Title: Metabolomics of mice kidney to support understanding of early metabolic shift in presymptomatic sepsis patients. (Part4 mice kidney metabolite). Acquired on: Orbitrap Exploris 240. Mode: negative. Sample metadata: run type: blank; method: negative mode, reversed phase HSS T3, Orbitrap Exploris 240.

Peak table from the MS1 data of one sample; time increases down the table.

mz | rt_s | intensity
553.875 | 557 | 2.6e4
223.901 | 558 | 9.3e4
350.858 | 558 | 3.3e4
403.850 | 558 | 2.5e4
250.145 | 558 | 8.4e4
302.874 | 558 | 3.8e4
325.906 | 558 | 3.0e4
238.858 | 558 | 2.6e4
371.291 | 559 | 6.4e4
104.929 | 559 | 4.8e4
384.874 | 559 | 3.3e4
561.865 | 559 | 3.2e4
102.957 | 559 | 3.2e4
159.947 | 559 | 2.7e4
426.829 | 560 | 4.8e4
380.922 | 560 | 4.6e4
524.775 | 560 | 3.6e4
147.942 | 560 | 3.2e4
519.778 | 560 | 3.1e4
464.803 | 560 | 4.7e4
357.922 | 560 | 3.4e4
418.846 | 560 | 3.3e4
289.895 | 560 | 3.2e4
250.884 | 560 | 3.2e4
263.866 | 560 | 3.1e4
186.113 | 560 | 3.1e4
517.780 | 560 | 3.0e4
414.851 | 560 | 3.0e4
342.854 | 561 | 4.1e4
227.901 | 561 | 3.5e4
260.902 | 561 | 3.2e4
556.720 | 562 | 3.6e4
233.890 | 562 | 2.9e4
218.868 | 562 | 2.6e4
576.862 | 562 | 5.2e4
624.707 | 562 | 3.3e4
218.952 | 562 | 2.6e4
204.897 | 562 | 2.6e4
155.897 | 563 | 4.1e4
146.943 | 563 | 3.1e4
348.839 | 563 | 2.7e4
361.166 | 564 | 6.9e4
175.962 | 564 | 5.1e4
349.867 | 564 | 4.6e4
672.780 | 564 | 3.8e4
228.897 | 564 | 2.9e4
464.164 | 564 | 2.6e4
378.157 | 564 | 6.2e4
159.887 | 564 | 4.6e4
309.856 | 564 | 3.9e4
468.816 | 564 | 3.4e4
209.919 | 564 | 2.5e4
482.166 | 565 | 1.0e5
607.090 | 565 | 8.0e4
489.825 | 565 | 4.7e4
330.899 | 565 | 4.1e4
223.951 | 565 | 3.1e4
455.188 | 565 | 3.0e4
199.894 | 565 | 3.0e4
471.115 | 566 | 1.1e5
539.102 | 566 | 1.0e5
102.942 | 566 | 3.5e4
463.891 | 566 | 3.1e4
235.918 | 566 | 3.0e4
493.819 | 566 | 2.6e4
410.162 | 566 | 8.0e4
675.078 | 566 | 5.9e4
529.146 | 566 | 5.9e4
187.904 | 566 | 4.7e4
120.908 | 566 | 4.6e4
747.692 | 566 | 4.4e4
197.808 | 566 | 4.1e4
86.947 | 566 | 4.0e4
114.949 | 566 | 3.7e4
131.935 | 566 | 3.6e4
115.903 | 566 | 3.5e4
147.935 | 566 | 3.2e4
455.786 | 566 | 2.7e4
124.891 | 566 | 2.4e4
148.939 | 566 | 2.4e4
484.163 | 567 | 6.6e4
502.224 | 567 | 4.6e4
121.923 | 567 | 3.7e4
203.074 | 567 | 3.6e4
451.808 | 567 | 3.5e4
793.690 | 567 | 3.3e4
306.908 | 567 | 3.2e4
523.130 | 567 | 2.9e4
666.060 | 568 | 5.2e4
505.172 | 568 | 4.2e4
494.192 | 568 | 3.7e4
464.879 | 568 | 3.6e4
215.934 | 568 | 3.6e4
256.868 | 568 | 3.6e4
147.939 | 568 | 3.4e4
292.883 | 568 | 3.1e4
175.910 | 568 | 4.3e4
160.893 | 568 | 3.4e4
318.798 | 568 | 3.3e4
404.954 | 568 | 3.1e4
557.870 | 568 | 3.0e4
221.842 | 568 | 2.7e4
592.764 | 568 | 2.7e4
388.890 | 568 | 2.6e4
492.195 | 569 | 7.3e4
278.890 | 569 | 4.1e4
673.742 | 569 | 3.7e4
624.706 | 569 | 3.4e4
309.174 | 570 | 3.5e4
579.812 | 570 | 2.5e4
162.934 | 570 | 2.8e4
372.900 | 570 | 2.7e4
199.887 | 571 | 3.4e4
146.884 | 571 | 3.4e4
365.884 | 571 | 3.3e4
617.358 | 572 | 1.3e5
223.902 | 572 | 1.2e5
231.871 | 572 | 3.6e4
224.909 | 572 | 3.2e4
289.895 | 572 | 4.0e4
84.991 | 572 | 4.0e4
206.855 | 572 | 3.9e4
238.859 | 572 | 2.8e4
266.919 | 572 | 2.7e4
89.941 | 572 | 2.4e4
754.740 | 573 | 5.0e4
666.840 | 573 | 3.0e4
160.893 | 573 | 3.0e4
101.981 | 573 | 3.5e4
474.781 | 573 | 2.9e4
778.711 | 573 | 2.8e4
209.928 | 573 | 2.4e4
661.384 | 574 | 7.5e4
190.888 | 574 | 4.6e4
518.831 | 574 | 3.3e4
263.866 | 574 | 3.3e4
189.940 | 574 | 3.0e4
464.164 | 574 | 3.0e4
688.752 | 575 | 5.2e4
274.960 | 575 | 3.9e4
690.749 | 575 | 3.7e4
744.784 | 575 | 3.4e4
290.890 | 575 | 3.1e4
597.790 | 575 | 2.9e4
195.855 | 575 | 2.7e4
236.920 | 575 | 2.4e4
312.836 | 576 | 7.0e4
425.170 | 576 | 4.9e4
131.935 | 576 | 4.3e4
199.851 | 576 | 4.1e4
202.929 | 576 | 4.0e4
413.195 | 576 | 3.4e4
344.864 | 576 | 2.9e4
115.903 | 576 | 2.8e4
171.932 | 576 | 2.8e4
124.891 | 576 | 2.7e4
229.862 | 577 | 3.8e4
132.923 | 577 | 3.1e4
187.904 | 577 | 2.7e4
472.072 | 577 | 4.1e4
130.984 | 577 | 3.7e4
217.859 | 577 | 2.7e4
159.887 | 577 | 2.6e4
262.858 | 578 | 2.9e4
219.951 | 579 | 1.0e5
398.887 | 579 | 4.4e4
327.831 | 579 | 3.8e4
414.851 | 579 | 3.6e4
483.792 | 579 | 2.4e4
232.840 | 579 | 3.0e4
100.954 | 579 | 2.8e4
75.009 | 579 | 2.8e4
468.816 | 579 | 2.8e4
520.910 | 580 | 3.9e4
454.134 | 580 | 3.8e4
158.939 | 580 | 3.6e4
162.934 | 580 | 3.4e4
218.868 | 580 | 3.0e4
172.894 | 580 | 2.8e4
350.858 | 580 | 2.8e4
102.957 | 580 | 2.7e4
488.807 | 580 | 2.4e4
191.932 | 581 | 4.2e4
619.767 | 581 | 3.4e4
178.904 | 581 | 3.3e4
539.826 | 581 | 2.7e4
325.907 | 581 | 4.4e4
407.879 | 581 | 3.4e4
149.004 | 581 | 3.4e4
266.896 | 581 | 3.3e4
221.842 | 581 | 3.1e4
494.815 | 581 | 2.8e4
624.707 | 581 | 2.8e4
324.846 | 581 | 2.7e4
251.915 | 581 | 2.5e4
251.938 | 581 | 2.4e4
204.018 | 582 | 4.1e4
172.909 | 582 | 4.1e4
426.829 | 582 | 3.4e4
678.796 | 582 | 3.4e4
517.779 | 582 | 3.1e4
179.903 | 582 | 2.9e4
206.966 | 582 | 2.9e4
404.954 | 582 | 2.5e4
147.942 | 582 | 2.5e4
144.920 | 582 | 2.5e4
209.929 | 582 | 2.5e4
550.799 | 583 | 3.5e4
182.902 | 583 | 3.4e4
665.776 | 583 | 2.8e4
147.935 | 583 | 2.8e4
114.949 | 583 | 2.5e4
519.778 | 583 | 2.9e4
464.163 | 583 | 2.7e4
155.897 | 584 | 3.4e4
173.876 | 584 | 2.8e4
195.855 | 584 | 2.5e4
463.890 | 585 | 3.6e4
327.906 | 585 | 3.2e4
790.696 | 585 | 3.1e4
84.991 | 586 | 3.4e4
147.939 | 586 | 3.3e4
493.819 | 586 | 3.0e4
394.818 | 586 | 2.8e4
319.889 | 586 | 2.7e4
464.880 | 586 | 2.7e4
250.884 | 587 | 3.6e4
187.098 | 587 | 2.8e4
223.901 | 587 | 1.1e5
468.816 | 587 | 3.6e4
260.902 | 587 | 3.5e4
641.777 | 587 | 3.4e4
101.981 | 587 | 3.4e4
374.132 | 587 | 2.8e4
480.811 | 588 | 4.3e4
624.707 | 588 | 3.3e4
744.784 | 588 | 2.8e4
669.749 | 588 | 2.8e4
392.894 | 589 | 3.1e4
162.934 | 589 | 3.0e4
644.850 | 589 | 2.5e4
622.707 | 589 | 5.6e4
524.775 | 589 | 4.3e4
146.884 | 589 | 3.5e4
227.796 | 589 | 3.4e4
550.800 | 589 | 2.8e4
288.936 | 590 | 4.2e4
132.923 | 590 | 3.8e4
276.896 | 590 | 3.8e4
353.213 | 590 | 3.7e4
464.803 | 590 | 3.6e4
215.934 | 590 | 3.1e4
173.876 | 591 | 3.0e4
184.890 | 591 | 2.8e4
344.864 | 591 | 2.7e4
544.819 | 591 | 4.7e4
738.767 | 591 | 4.3e4
199.887 | 591 | 4.1e4
157.863 | 591 | 3.4e4
538.826 | 591 | 3.3e4
141.936 | 591 | 2.9e4
679.705 | 591 | 2.6e4
257.920 | 592 | 5.4e4
126.874 | 592 | 4.7e4
330.899 | 592 | 4.0e4
349.903 | 592 | 3.5e4
393.172 | 592 | 2.5e4
216.870 | 593 | 4.1e4
669.749 | 593 | 3.2e4
321.872 | 593 | 2.7e4
462.878 | 593 | 7.8e4
100.953 | 593 | 3.1e4
149.004 | 593 | 3.0e4
124.891 | 593 | 2.9e4
236.920 | 593 | 2.5e4
463.891 | 594 | 2.7e4
211.925 | 594 | 2.4e4
274.960 | 594 | 2.8e4
517.779 | 594 | 2.8e4
181.908 | 594 | 2.6e4
221.842 | 594 | 2.5e4
597.789 | 595 | 4.4e4
588.821 | 595 | 3.5e4
270.971 | 595 | 3.5e4
527.808 | 595 | 3.4e4
130.984 | 595 | 3.3e4
136.906 | 596 | 3.1e4
624.754 | 596 | 3.9e4
744.783 | 596 | 3.6e4
455.786 | 596 | 2.7e4
349.867 | 598 | 4.7e4
678.797 | 598 | 3.3e4
206.966 | 598 | 2.9e4
747.692 | 598 | 3.7e4
350.858 | 598 | 3.1e4
538.801 | 598 | 3.1e4
343.893 | 598 | 3.0e4
384.874 | 598 | 2.7e4
306.908 | 599 | 4.2e4
172.894 | 599 | 3.4e4
488.778 | 599 | 3.1e4
257.906 | 599 | 2.8e4
793.690 | 599 | 2.8e4
318.872 | 599 | 2.4e4
596.010 | 600 | 1.1e5
475.175 | 600 | 5.3e4
327.831 | 600 | 4.5e4
186.853 | 600 | 4.1e4
624.707 | 600 | 3.9e4
292.883 | 600 | 3.4e4
414.851 | 600 | 3.2e4
556.720 | 600 | 3.0e4
309.175 | 600 | 2.8e4
407.187 | 600 | 1.4e5
485.131 | 600 | 5.4e4
424.178 | 600 | 4.3e4
216.883 | 600 | 4.2e4
689.093 | 600 | 3.6e4
417.849 | 600 | 3.6e4
115.957 | 600 | 3.0e4
147.935 | 600 | 2.5e4
114.949 | 601 | 3.5e4
437.814 | 601 | 3.2e4
262.858 | 601 | 3.1e4
186.114 | 601 | 2.8e4
218.868 | 601 | 2.6e4
404.954 | 601 | 2.6e4
172.909 | 602 | 3.7e4
541.824 | 602 | 3.6e4
149.004 | 602 | 3.3e4
474.781 | 602 | 2.9e4
489.826 | 602 | 4.7e4
519.778 | 602 | 3.3e4
261.881 | 602 | 3.2e4
344.864 | 602 | 2.9e4
318.070 | 603 | 8.1e4
271.893 | 603 | 5.5e4
271.874 | 603 | 4.6e4
463.889 | 603 | 3.8e4
380.069 | 603 | 3.8e4
187.098 | 603 | 3.0e4
606.788 | 603 | 2.8e4
605.135 | 603 | 2.4e4
223.901 | 604 | 9.4e4
390.098 | 604 | 6.3e4
365.884 | 604 | 4.0e4
594.838 | 604 | 3.8e4
328.891 | 604 | 3.6e4
672.780 | 604 | 3.5e4
360.012 | 604 | 3.5e4
102.957 | 604 | 3.6e4
202.929 | 604 | 3.3e4
151.884 | 605 | 5.0e4
302.874 | 605 | 4.4e4
669.749 | 605 | 3.2e4
219.951 | 606 | 9.9e4
227.796 | 606 | 5.1e4
426.829 | 606 | 4.6e4
209.919 | 606 | 3.9e4
374.132 | 606 | 3.5e4
188.888 | 606 | 3.4e4
119.033 | 606 | 2.9e4
128.871 | 606 | 2.6e4
224.909 | 607 | 3.0e4
452.848 | 607 | 2.7e4
451.808 | 608 | 3.8e4
218.952 | 608 | 3.1e4
173.876 | 608 | 3.0e4
666.842 | 608 | 2.9e4
136.906 | 608 | 2.6e4
221.842 | 609 | 2.6e4
100.953 | 609 | 2.6e4
256.867 | 610 | 4.0e4
266.896 | 610 | 3.8e4
454.135 | 610 | 3.1e4
263.866 | 610 | 3.9e4
550.799 | 610 | 3.5e4
266.919 | 610 | 3.4e4
189.940 | 610 | 3.1e4
744.784 | 610 | 3.1e4
793.689 | 610 | 3.0e4
327.906 | 610 | 2.9e4
425.170 | 611 | 5.7e4
304.915 | 611 | 4.5e4
115.903 | 611 | 4.0e4
274.960 | 612 | 3.3e4
335.881 | 612 | 2.5e4
754.739 | 612 | 4.5e4
324.835 | 612 | 4.5e4
357.922 | 612 | 4.1e4
339.807 | 612 | 3.2e4
75.009 | 612 | 2.9e4
308.863 | 613 | 3.8e4
260.902 | 613 | 3.8e4
518.831 | 613 | 3.4e4
182.902 | 613 | 3.3e4
520.910 | 613 | 2.7e4
433.872 | 613 | 2.6e4
101.981 | 613 | 2.4e4
154.974 | 613 | 2.4e4
